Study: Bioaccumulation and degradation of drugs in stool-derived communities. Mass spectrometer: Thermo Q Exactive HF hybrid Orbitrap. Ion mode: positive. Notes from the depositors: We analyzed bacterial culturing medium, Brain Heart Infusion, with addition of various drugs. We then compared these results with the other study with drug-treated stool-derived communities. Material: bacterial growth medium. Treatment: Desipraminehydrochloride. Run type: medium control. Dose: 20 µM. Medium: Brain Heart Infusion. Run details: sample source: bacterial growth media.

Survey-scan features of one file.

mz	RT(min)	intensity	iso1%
490.192	0.37	8.3e5	-
228.007	0.37	6.2e5	-
279.159	0.37	5.2e5	-
614.464	0.38	2.1e6	-
205.144	0.38	1.4e6	-
605.392	0.38	1.4e6	41
358.201	0.38	1.1e6	-
477.365	0.38	8.3e5	-
537.536	0.38	3.4e5	-
351.235	0.38	3.7e6	-
338.342	0.38	2.1e6	21
87.044	0.38	1.5e6	-
220.170	0.38	8.4e5	-
207.138	0.38	5.9e5	-
226.180	0.38	5.5e5	-
674.462	0.38	5.4e5	-
188.128	0.38	5.1e5	-
158.154	0.38	4.3e5	-
602.427	0.38	3.9e5	-
559.165	0.39	3.6e6	26
600.192	0.39	3.0e6	35
213.139	0.39	1.8e6	-
239.128	0.39	9.8e5	-
163.075	0.39	7.1e5	-
393.220	0.39	5.7e5	-
304.202	0.39	5.0e5	-
295.181	0.39	3.7e5	-
182.022	0.39	3.4e5	-
381.298	0.40	3.0e6	-
172.956	0.40	2.8e6	-
454.262	0.40	2.8e6	-
234.132	0.40	2.5e6	27
130.050	0.40	2.4e6	-
472.236	0.40	2.0e6	-
359.316	0.40	2.0e6	-
500.267	0.40	1.7e6	-
135.092	0.40	1.6e6	-
250.165	0.40	1.5e6	-
248.148	0.40	1.4e6	-
592.390	0.40	1.4e6	-
217.107	0.40	1.3e6	-
174.953	0.40	9.8e5	-
188.001	0.40	8.9e5	-
147.113	0.40	8.6e5	-
178.123	0.40	8.6e5	-
165.139	0.40	6.9e5	-
175.119	0.40	6.6e5	-
199.975	0.40	5.4e5	-
424.364	0.40	4.3e5	-
222.185	0.40	4.3e6	15
331.284	0.40	4.3e6	19
531.134	0.40	4.2e6	31
355.284	0.40	4.1e6	-
572.161	0.40	3.9e6	29
373.295	0.40	3.4e6	-
426.230	0.40	3.0e6	-
348.311	0.40	1.8e6	-
369.246	0.40	1.2e6	-
313.274	0.40	1.1e6	-
151.123	0.40	1.1e6	-
376.342	0.40	8.9e5	-
64.016	0.40	8.8e5	-
213.983	0.40	7.3e5	-
194.096	0.40	4.2e5	-
345.264	0.41	4.3e6	-
367.246	0.41	3.7e6	-
395.277	0.41	2.9e6	-
311.185	0.41	2.3e6	-
229.134	0.41	1.7e6	-
91.055	0.41	1.3e6	-
224.113	0.41	1.3e6	-
226.012	0.41	1.2e6	-
228.196	0.41	1.1e6	-
164.107	0.41	1.0e6	-
150.091	0.41	9.7e5	-
401.240	0.41	7.6e5	-
262.074	0.41	7.4e5	-
341.924	0.41	6.9e5	-
181.015	0.41	4.6e5	-
149.117	0.42	3.4e6	-
151.075	0.42	1.9e6	-
73.065	0.42	1.6e6	-
473.265	0.42	1.5e6	-
146.060	0.42	1.2e6	-
209.165	0.42	1.2e6	-
251.185	0.42	1.1e6	-
242.284	0.42	1.0e6	-
315.191	0.42	9.2e5	-
236.128	0.42	8.1e5	-
184.097	0.42	7.7e5	-
243.149	0.42	7.5e5	-
240.123	0.42	5.9e5	-
97.065	0.42	5.7e5	-
186.149	0.42	5.6e5	-
162.091	0.42	5.4e5	-
183.102	0.42	5.1e5	-
200.165	0.42	4.3e5	-
168.066	0.42	4.0e5	-
88.112	0.42	3.9e6	-
227.175	0.42	3.8e6	-
181.134	0.42	3.6e6	-
138.091	0.42	3.2e6	-
116.144	0.42	3.1e6	-
224.012	0.42	2.9e6	-
207.186	0.42	2.8e6	-
430.201	0.42	2.7e6	-
111.020	0.42	2.6e6	-
179.154	0.42	2.4e6	-
231.094	0.42	2.2e6	-
422.348	0.42	2.1e6	-
393.122	0.42	2.1e6	-
184.133	0.42	2.0e6	-
170.118	0.42	2.0e6	-
138.055	0.42	1.8e6	-
178.086	0.42	1.8e6	-
193.134	0.42	1.7e6	-
274.274	0.42	1.6e6	-
95.061	0.42	1.6e6	-
368.127	0.42	1.6e6	-
140.071	0.42	1.5e6	-
130.159	0.42	1.5e6	-
253.155	0.42	1.5e6	-
195.149	0.42	1.5e6	-
354.111	0.42	1.5e6	-
102.055	0.42	1.4e6	-
218.118	0.42	1.4e6	-
342.181	0.42	1.4e6	-
122.072	0.42	1.3e6	-
194.118	0.42	1.3e6	-
166.123	0.42	1.2e6	-
182.118	0.42	1.2e6	-
112.018	0.42	1.2e6	-
183.149	0.42	1.2e6	-
196.097	0.42	1.2e6	-
230.118	0.42	1.2e6	-
256.159	0.42	1.2e6	-
241.097	0.42	1.1e6	-
219.113	0.42	1.1e6	-
169.977	0.42	1.0e6	-
219.174	0.42	9.3e5	-
191.118	0.42	9.0e5	-
215.118	0.42	8.8e5	-
223.144	0.42	8.8e5	-
450.379	0.42	8.6e5	-
311.069	0.42	8.5e5	-
317.207	0.42	8.3e5	-
350.100	0.42	8.3e5	-
224.128	0.42	8.3e5	-
247.144	0.42	8.2e5	-
135.102	0.42	8.1e5	-
242.139	0.42	8.1e5	-
305.219	0.42	7.9e5	-
116.107	0.42	7.9e5	-
173.092	0.42	7.9e5	-
301.176	0.42	7.8e5	-
135.084	0.42	7.7e5	-
202.144	0.42	7.5e5	-
418.234	0.42	7.5e5	-
174.091	0.42	7.4e5	-
190.086	0.42	7.3e5	-
206.081	0.42	7.2e5	-
343.223	0.42	7.0e5	-
66.796	0.42	6.9e5	-
387.310	0.42	6.8e5	-
148.076	0.42	6.6e5	-
109.522	0.42	6.5e5	-
83.061	0.42	6.4e5	-
208.097	0.42	6.2e5	-
384.213	0.42	6.0e5	-
148.060	0.42	5.8e5	-
205.097	0.42	5.5e5	-
172.133	0.42	5.4e5	-
234.113	0.42	5.3e5	-
200.092	0.42	5.3e5	-
283.165	0.42	5.3e5	-
185.092	0.42	5.2e5	-
271.202	0.42	5.1e5	-
237.160	0.42	5.0e5	-
208.133	0.42	5.0e5	-
179.082	0.42	5.0e5	-
250.155	0.42	4.9e5	-
246.113	0.42	4.8e5	-
320.171	0.42	4.7e5	-
124.039	0.42	4.6e5	-
194.081	0.42	4.5e5	-
299.160	0.42	4.4e5	-
176.071	0.42	4.3e5	-
154.123	0.42	4.1e5	-
253.191	0.42	4.0e5	-
225.160	0.42	3.8e5	-
204.102	0.42	3.6e5	-
231.113	0.43	3.6e6	20
213.160	0.43	3.0e6	-
210.113	0.43	2.9e6	13
326.920	0.43	2.4e6	-
110.522	0.43	2.2e6	-
207.113	0.43	1.9e6	-
359.819	0.43	1.7e6	-
356.254	0.43	1.6e6	-
285.894	0.43	1.6e6	-
261.160	0.43	1.5e6	-
168.102	0.43	1.4e6	-
179.118	0.43	1.4e6	-
453.307	0.43	1.4e6	34
433.819	0.43	1.3e6	-
166.097	0.43	1.3e6	-
136.076	0.43	1.2e6	-
65.006	0.43	1.1e6	-
196.133	0.43	1.1e6	-
405.824	0.43	1.1e6	-
246.862	0.43	9.9e5	-
327.918	0.43	9.5e5	-
301.212	0.43	9.3e5	-
88.076	0.43	8.7e5	-
122.060	0.43	8.6e5	-
221.128	0.43	8.1e5	-
332.911	0.43	6.8e5	-
160.097	0.43	6.8e5	-
200.107	0.43	6.0e5	-
252.171	0.43	5.5e5	-
407.824	0.43	5.5e5	-
127.039	0.43	5.4e5	-
107.518	0.43	5.0e5	-
186.091	0.43	4.9e5	-
235.108	0.43	4.8e5	-
361.085	0.43	4.8e5	-
154.074	0.43	4.6e5	-
141.066	0.43	4.5e5	-
189.102	0.43	4.2e5	-
196.048	0.43	4.1e5	-
200.128	0.43	4.1e5	-
87.100	0.43	3.6e5	-
331.223	0.43	3.5e5	-
183.113	0.43	3.4e6	10
386.080	0.43	3.1e6	16
158.081	0.43	1.5e6	-
209.129	0.43	1.1e6	-
61.281	0.43	8.6e5	-
146.081	0.43	8.6e5	-
532.010	0.43	8.6e5	-
186.113	0.43	8.6e5	-
303.904	0.43	6.8e5	-
177.102	0.43	6.6e5	-
358.176	0.43	6.6e5	-
170.081	0.43	6.6e5	-
175.087	0.43	6.4e5	-
61.282	0.43	6.1e5	-
121.065	0.43	5.3e5	-
246.126	0.43	4.4e5	-
354.932	0.43	3.7e5	-
311.196	0.44	9.7e5	-
107.053	0.44	7.1e5	-
427.106	0.44	6.8e5	-
169.061	0.44	6.5e5	-
306.121	0.44	6.2e5	-
91.022	0.44	5.6e5	-
127.087	0.44	5.3e5	-
384.064	0.44	5.0e5	-
515.983	0.44	3.9e5	-
249.123	0.44	3.8e5	-
174.076	0.44	3.6e5	-
163.087	0.44	3.4e5	-
188.093	0.45	2.9e6	-
370.052	0.45	2.0e6	18
133.076	0.45	1.7e6	-
199.189	0.45	1.0e6	-
300.171	0.45	1.0e6	-
192.113	0.45	9.2e5	-
160.076	0.45	8.6e5	-
286.155	0.45	7.6e5	-
230.140	0.45	6.8e5	-
215.139	0.45	6.8e5	-
126.055	0.45	5.6e5	-
270.049	0.45	4.7e5	-
155.118	0.45	4.4e5	-
410.171	0.45	4.4e5	-
119.061	0.45	4.4e5	-
147.984	0.45	4.3e5	-
130.065	0.45	3.9e5	-
322.095	0.45	3.5e5	-
114.092	0.45	4.8e6	-
220.144	0.45	2.7e6	19
151.087	0.45	1.9e6	-
124.076	0.45	1.9e6	-
108.081	0.45	1.6e6	-
188.074	0.45	1.3e6	-
150.058	0.45	4.7e5	-
105.954	0.45	4.2e5	-
200.996	0.46	3.3e6	-
90.055	0.46	3.2e6	-
128.071	0.46	2.3e6	-
385.926	0.46	2.2e6	13
140.107	0.46	1.3e6	-
130.086	0.46	1.0e6	-
379.106	0.46	9.9e5	-
268.051	0.46	8.3e5	-
427.062	0.46	5.6e5	-
336.085	0.46	5.6e5	-
106.050	0.46	4.6e5	-
157.134	0.46	4.3e5	-
325.125	0.46	4.1e5	-
680.480	0.46	3.8e5	-
190.119	0.46	3.5e5	-
76.040	0.46	3.4e5	-
86.097	0.47	4.5e6	-
162.066	0.47	4.4e6	-
239.995	0.47	3.0e6	-
326.080	0.47	2.2e6	17
120.045	0.47	1.8e6	-
233.103	0.47	1.5e6	-
201.991	0.47	1.1e6	21
198.124	0.47	7.8e5	-
318.887	0.47	5.0e5	-
367.106	0.47	4.7e5	-
147.113	0.47	4.3e5	-
379.963	0.47	4.3e5	-
241.996	0.47	4.0e5	-
360.023	0.47	4.0e5	-
126.074	0.47	3.9e5	-
160.964	0.47	3.7e5	-
258.006	0.47	3.3e5	-
257.143	0.47	4.1e6	-
281.022	0.47	3.1e6	12
197.173	0.47	2.5e6	-
61.040	0.47	1.1e6	-
201.123	0.47	9.4e5	-
104.071	0.47	6.1e5	-
147.092	0.47	5.6e5	-
158.154	0.47	3.7e5	-
537.535	0.47	3.4e5	-
255.077	0.48	2.4e6	-
194.154	0.48	1.7e6	-
228.123	0.48	8.4e5	-
317.207	0.48	7.7e5	-
64.016	0.48	4.5e5	-
276.123	0.48	3.5e5	-
354.239	0.49	1.1e6	-
327.191	0.49	1.1e6	-
315.192	0.49	9.5e5	-
230.175	0.49	7.0e5	-
114.055	0.49	2.2e6	-
216.159	0.49	7.7e5	-
338.342	0.49	4.3e5	-
239.011	0.49	4.1e5	-
197.001	0.50	4.4e6	-
301.176	0.50	1.4e6	-
303.043	0.50	1.1e6	-
199.001	0.50	8.1e5	-
214.107	0.50	6.1e5	-
442.984	0.50	5.6e5	-
407.946	0.50	5.6e5	-
195.006	0.50	3.4e5	-
231.117	0.51	1.7e6	22
155.974	0.51	1.6e6	-
215.085	0.51	1.2e6	-
340.223	0.51	1.2e6	-
297.053	0.51	8.0e5	-
173.985	0.51	5.6e5	-
156.066	0.51	5.5e5	-
99.513	0.51	4.6e5	-
262.108	0.51	4.5e5	-
207.124	0.51	4.1e5	-
99.014	0.51	4.0e5	-
262.016	0.51	3.4e5	-
458.137	0.51	3.4e5	-
96.045	0.51	4.7e6	-
60.045	0.51	4.5e6	-
164.071	0.51	2.4e6	-
185.128	0.51	1.8e6	-
264.160	0.51	6.5e5	-
287.160	0.51	5.9e5	-
384.347	0.51	5.3e5	-
163.070	0.51	3.9e5	-
156.138	0.51	3.6e5	-
124.087	0.52	3.6e6	-
144.102	0.52	2.1e6	-
116.071	0.52	1.9e6	-
121.076	0.52	1.9e6	-
110.522	0.52	9.6e5	-
112.018	0.52	8.7e5	-
180.113	0.52	4.9e5	-
74.061	0.52	4.2e5	-
414.260	0.52	3.3e5	-
309.087	0.53	4.6e6	15
155.082	0.53	1.8e6	-
271.202	0.53	1.7e6	14
239.139	0.53	1.3e6	-
158.118	0.53	1.0e6	-
97.515	0.53	5.0e5	-
326.208	0.53	5.0e5	-
70.066	0.53	4.9e5	-
305.186	0.53	4.1e5	-
92.037	0.53	3.5e5	-
356.254	0.53	3.9e6	17
257.186	0.53	3.7e6	16
169.097	0.53	3.4e6	10
236.128	0.53	2.3e6	-
188.128	0.53	2.2e6	-
285.144	0.53	2.0e6	-
111.020	0.53	1.4e6	-
